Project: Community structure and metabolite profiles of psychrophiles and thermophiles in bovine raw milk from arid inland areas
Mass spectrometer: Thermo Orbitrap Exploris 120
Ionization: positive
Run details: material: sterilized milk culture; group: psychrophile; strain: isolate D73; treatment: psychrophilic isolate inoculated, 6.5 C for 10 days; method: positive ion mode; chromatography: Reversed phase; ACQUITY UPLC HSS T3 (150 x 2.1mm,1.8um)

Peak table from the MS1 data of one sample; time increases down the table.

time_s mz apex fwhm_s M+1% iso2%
40 245.956 6.9e4 3 - -
40 173.930 6.8e4 1 - -
40 279.911 6.6e4 3 - -
41 293.899 2.6e5 5 - -
41 118.984 2.4e5 3 - -
41 111.039 2.2e5 2 - -
41 116.491 1.4e5 3 - -
41 325.885 1.4e5 2 - -
41 275.912 1.3e5 3 - -
41 461.803 1.2e5 2 - -
41 392.816 1.1e5 5 - -
41 269.922 1.1e5 3 - -
41 331.887 1.1e5 2 - -
41 126.496 1.0e5 2 - -
41 153.949 9.0e4 2 - -
41 490.807 7.9e4 3 - -
41 102.533 7.3e4 2 - -
41 329.929 7.0e4 2 - -
41 279.897 7.0e4 2 - -
41 402.855 6.9e4 2 - -
41 349.412 6.8e4 2 - -
41 197.927 3.8e5 3 - -
41 289.928 2.3e5 3 - -
41 195.927 2.2e5 3 - -
41 118.491 2.1e5 3 - -
41 196.928 2.0e5 3 - -
41 349.856 1.4e5 3 - -
41 151.950 1.2e5 2 - -
41 279.925 1.1e5 5 - -
41 154.486 9.4e4 4 - -
41 235.914 7.5e4 3 - -
41 151.983 7.1e4 3 - -
41 167.932 6.8e4 2 - -
41 686.204 5.6e4 1 - -
41 199.927 4.7e5 3 - -
41 142.978 2.5e5 5 - -
41 198.929 2.3e5 3 - -
41 100.014 1.8e5 2 - -
41 117.992 1.3e5 3 - -
41 195.969 1.0e5 2 - -
41 328.887 9.9e4 3 - -
41 282.911 8.1e4 2 - -
41 266.939 3.2e5 5 - -
41 117.491 2.2e5 3 - -
41 171.932 1.6e5 2 - -
41 149.953 1.4e5 3 - -
41 201.929 1.3e5 3 - -
41 116.992 1.2e5 4 - -
41 169.932 1.2e5 3 - -
41 251.930 1.0e5 4 - -
41 106.983 9.4e4 2 - -
41 177.958 8.8e4 2 - -
41 112.976 8.4e4 1 - -
41 190.979 7.2e4 4 - -
42 159.962 9.1e4 2 - -
42 241.884 8.5e4 1 - -
42 116.071 6.3e4 2 - -
42 174.977 6.2e4 2 - -
42 146.962 5.9e4 2 - -
42 170.488 5.4e4 1 - -
42 118.528 7.0e4 2 - -
42 331.917 6.2e4 2 - -
42 227.983 5.5e4 2 - -
42 259.895 4.9e4 1 - -
42 258.887 6.4e4 1 - -
43 284.939 1.6e5 1 - -
43 300.916 8.7e4 1 - -
43 418.880 4.4e5 1 - -
43 486.868 3.6e5 1 - -
43 402.903 3.0e5 1 - -
43 334.916 3.0e5 1 - -
43 554.855 2.5e5 2 - -
43 266.928 2.5e5 1 - -
43 470.891 2.3e5 1 - -
43 298.878 2.0e5 1 - -
43 538.878 1.8e5 1 - -
43 315.881 1.4e5 2 - -
43 246.110 1.3e5 3 - -
43 355.874 1.0e5 2 - -
43 193.974 9.7e4 2 - -
43 312.082 7.9e4 3 - -
43 287.887 6.3e4 2 - -
43 383.869 5.8e4 2 - -
43 321.886 4.9e4 2 - -
43 300.878 4.7e4 1 - -
43 204.957 3.0e5 2 - -
43 622.843 2.5e5 1 - -
43 185.115 2.4e5 6 - -
43 170.958 2.0e5 2 - -
43 690.829 1.9e5 1 - -
43 366.866 1.8e5 2 - -
43 758.817 1.8e5 1 - -
43 502.841 1.6e5 2 - -
43 674.852 1.5e5 1 - -
43 473.837 1.5e5 1 - -
43 606.866 1.4e5 1 - -
43 434.853 1.4e5 2 - -
43 826.803 1.3e5 2 - -
43 541.825 1.1e5 2 - -
43 570.829 1.1e5 2 - -
